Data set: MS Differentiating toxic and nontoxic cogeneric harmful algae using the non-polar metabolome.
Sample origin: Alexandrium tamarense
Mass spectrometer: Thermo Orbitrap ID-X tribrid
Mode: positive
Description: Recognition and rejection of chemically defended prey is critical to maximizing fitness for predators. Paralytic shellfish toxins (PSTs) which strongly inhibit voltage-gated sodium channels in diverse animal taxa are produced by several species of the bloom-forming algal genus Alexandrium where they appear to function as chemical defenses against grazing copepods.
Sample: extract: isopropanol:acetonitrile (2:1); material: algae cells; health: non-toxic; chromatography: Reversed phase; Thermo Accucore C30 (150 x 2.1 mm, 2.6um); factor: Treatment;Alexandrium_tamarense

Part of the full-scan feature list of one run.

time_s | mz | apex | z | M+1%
375 | 837.517 | 7.3e5 | 1 | 59
375 | 912.729 | 3.3e5 | 1 | 59
375 | 936.771 | 3.9e5 | 1 | 56
377 | 1060.818 | 6.2e5 | 1 | 74
377 | 990.739 | 4.2e5 | 1 | 61
378 | 1074.833 | 3.9e5 | 1 | 82
379 | 941.483 | 3.5e5 | - | -
379 | 925.488 | 3.0e6 | 1 | 78
379 | 1030.603 | 1.7e6 | 1 | 78
379 | 965.480 | 1.1e6 | 1 | 69
379 | 1044.619 | 8.3e5 | 1 | 82
379 | 1033.604 | 6.1e5 | 1 | 28
379 | 880.703 | 6.0e5 | 1 | 65
379 | 800.604 | 5.2e5 | 1 | 55
379 | 814.619 | 4.2e5 | 1 | 55
380 | 691.527 | 1.6e6 | 1 | 46
380 | 714.603 | 8.0e5 | 1 | 56
380 | 984.786 | 7.2e5 | 1 | 71
380 | 922.771 | 6.6e5 | 1 | 68
380 | 838.677 | 5.3e5 | 1 | 59
380 | 810.625 | 5.1e5 | 1 | 51
380 | 914.708 | 4.7e5 | 1 | 72
380 | 866.708 | 4.7e5 | 1 | 57
380 | 998.802 | 4.7e5 | 1 | 55
380 | 942.488 | 4.0e5 | - | -
380 | 894.718 | 3.7e5 | 1 | 55
380 | 942.740 | 3.4e5 | 1 | 76
380 | 644.561 | 2.4e6 | 1 | 45
380 | 908.755 | 9.0e5 | 1 | 62
380 | 649.517 | 8.3e5 | 1 | 55
380 | 672.593 | 4.5e5 | 1 | 56
380 | 1012.637 | 4.5e5 | 1 | 58
381 | 691.671 | 7.6e5 | 1 | 42
381 | 1210.943 | 3.7e5 | 1 | 80
382 | 677.656 | 1.2e6 | 1 | 49
382 | 590.551 | 1.0e6 | 1 | 41
382 | 635.609 | 9.0e5 | 1 | 46
382 | 900.729 | 5.6e5 | 1 | 81
382 | 612.533 | 5.2e5 | 1 | 44
382 | 607.577 | 4.4e5 | 1 | 37
382 | 1008.786 | 4.2e5 | 1 | 69
382 | 1454.929 | 6.8e5 | 1 | 87
382 | 480.514 | 5.9e5 | 1 | 40
382 | 1354.897 | 4.7e5 | 1 | 75
383 | 1554.107 | 9.1e5 | 1 | 98
383 | 660.556 | 5.7e5 | - | -
384 | 906.661 | 3.4e6 | 1 | 66
384 | 1166.787 | 2.2e6 | 1 | 77
384 | 883.585 | 1.8e6 | 1 | 67
384 | 907.522 | 8.0e5 | - | -
384 | 948.708 | 8.1e5 | 1 | 69
384 | 866.630 | 6.5e5 | 1 | 64
384 | 905.641 | 3.9e5 | 1 | 51
385 | 966.572 | 2.5e6 | - | -
385 | 989.561 | 2.0e6 | 1 | 71
385 | 907.522 | 1.1e6 | 1 | 90
385 | 1057.686 | 5.5e5 | 1 | 44
385 | 911.745 | 5.5e5 | 1 | 65
385 | 962.724 | 5.1e5 | 1 | 75
385 | 892.745 | 3.8e5 | 1 | 51
385 | 1071.701 | 3.4e5 | 1 | 44
385 | 1092.738 | 1.1e6 | 1 | 68
385 | 1070.823 | 6.4e5 | 1 | 70
387 | 832.241 | 1.4e6 | 1 | 61
387 | 1264.932 | 9.2e5 | 1 | 88
387 | 675.604 | 8.7e5 | 1 | 48
387 | 854.630 | 6.4e5 | 1 | 61
387 | 762.709 | 4.8e5 | 1 | 57
387 | 952.703 | 4.4e5 | 1 | 77
387 | 1214.917 | 4.2e5 | 1 | 73
387 | 1380.913 | 1.4e6 | 1 | 96
387 | 788.724 | 1.4e6 | 1 | 60
387 | 1280.882 | 9.1e5 | 1 | 64
387 | 697.586 | 6.1e5 | 1 | 59
387 | 720.662 | 3.6e5 | 1 | 41
388 | 1160.003 | 3.3e6 | 1 | 74
388 | 701.619 | 3.2e6 | 1 | 49
388 | 723.601 | 2.2e6 | 1 | 55
388 | 586.541 | 2.2e6 | 1 | 33
388 | 436.342 | 1.6e6 | - | -
388 | 746.677 | 1.3e6 | 1 | 50
388 | 1094.754 | 7.7e5 | 1 | 70
388 | 802.740 | 6.6e5 | 1 | 47
388 | 1155.047 | 5.5e5 | 1 | 73
388 | 890.708 | 5.4e5 | 1 | 60
388 | 659.484 | 4.5e5 | 1 | 35
388 | 1066.755 | 1.0e6 | 1 | 75
388 | 1147.908 | 9.4e5 | 1 | 76
388 | 1142.954 | 6.5e5 | 1 | 58
388 | 551.503 | 5.7e5 | 1 | 45
388 | 1474.953 | 5.2e5 | 1 | 98
388 | 960.786 | 4.4e5 | 1 | 94
389 | 1186.018 | 3.3e6 | 1 | 80
389 | 1181.063 | 5.9e5 | 1 | 81
389 | 313.274 | 4.5e5 | 1 | 25
389 | 640.588 | 3.6e5 | 1 | 49
389 | 577.519 | 9.9e5 | 1 | 47
389 | 916.725 | 5.2e5 | 1 | 69
389 | 554.598 | 5.0e5 | 1 | 36
390 | 610.661 | 3.2e6 | 1 | 40
